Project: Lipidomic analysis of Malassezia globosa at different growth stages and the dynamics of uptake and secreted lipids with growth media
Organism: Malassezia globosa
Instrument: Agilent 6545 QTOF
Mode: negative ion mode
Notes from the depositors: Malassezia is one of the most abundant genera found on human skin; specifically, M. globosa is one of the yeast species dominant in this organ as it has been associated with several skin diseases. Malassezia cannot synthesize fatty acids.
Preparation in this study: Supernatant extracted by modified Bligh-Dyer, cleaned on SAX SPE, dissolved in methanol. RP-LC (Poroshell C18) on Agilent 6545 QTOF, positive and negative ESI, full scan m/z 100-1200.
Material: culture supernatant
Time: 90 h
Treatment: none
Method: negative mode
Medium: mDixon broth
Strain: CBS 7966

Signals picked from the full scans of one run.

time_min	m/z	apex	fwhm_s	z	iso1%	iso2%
16.86	129.003	1.3e3	3	-	-	-
16.87	160.011	1.2e3	3	-	-	-
16.87	472.318	1.0e3	6	-	-	-
16.88	529.323	1.4e3	24	-	-	-
16.88	1227.285	1.4e3	7	1	95	109
16.89	129.021	2.2e3	5	-	-	-
16.89	201.055	1.1e3	7	-	-	-
16.89	505.317	9.6e2	3	-	-	-
16.90	143.901	2.5e3	10	-	-	-
16.90	418.326	1.0e3	8	-	-	-
16.92	502.325	1.1e3	6	-	-	-
16.95	246.026	1.2e3	2	-	-	-
16.96	129.002	1.2e3	4	-	-	-
16.96	247.025	1.1e3	16	-	-	-
16.97	220.028	9.2e2	22	-	-	-
17.00	490.316	9.5e2	4	-	-	-
17.00	474.311	9.1e2	3	-	-	-
17.01	532.320	1.5e3	9	-	-	-
17.01	248.025	1.2e3	7	-	-	-
17.01	501.305	9.8e2	9	-	-	-
17.02	105.017	1.6e3	2	-	-	-
17.02	129.004	1.5e3	7	-	-	-
17.02	415.322	1.4e3	19	-	-	-
17.02	1181.298	1.0e3	6	1	89	-
17.03	176.004	9.1e2	6	-	-	-
17.05	223.028	1.2e3	8	-	-	-
17.06	1183.294	9.0e2	5	-	-	-
17.07	134.865	1.5e3	8	-	-	-
17.07	119.025	9.7e2	4	-	-	-
17.08	335.013	1.3e3	11	-	-	-
17.09	247.062	1.2e3	9	-	-	-
17.10	527.449	1.1e3	8	-	-	-
17.10	533.317	9.3e2	3	-	-	-
17.11	559.329	1.6e3	79	-	-	-
17.11	458.318	9.1e2	9	-	-	-
17.12	247.022	9.1e2	3	-	-	-
17.15	245.029	9.9e2	2	-	-	-
17.15	192.015	1.3e3	5	-	-	-
17.16	445.318	9.3e2	7	-	-	-
17.16	725.642	9.2e2	7	-	-	-
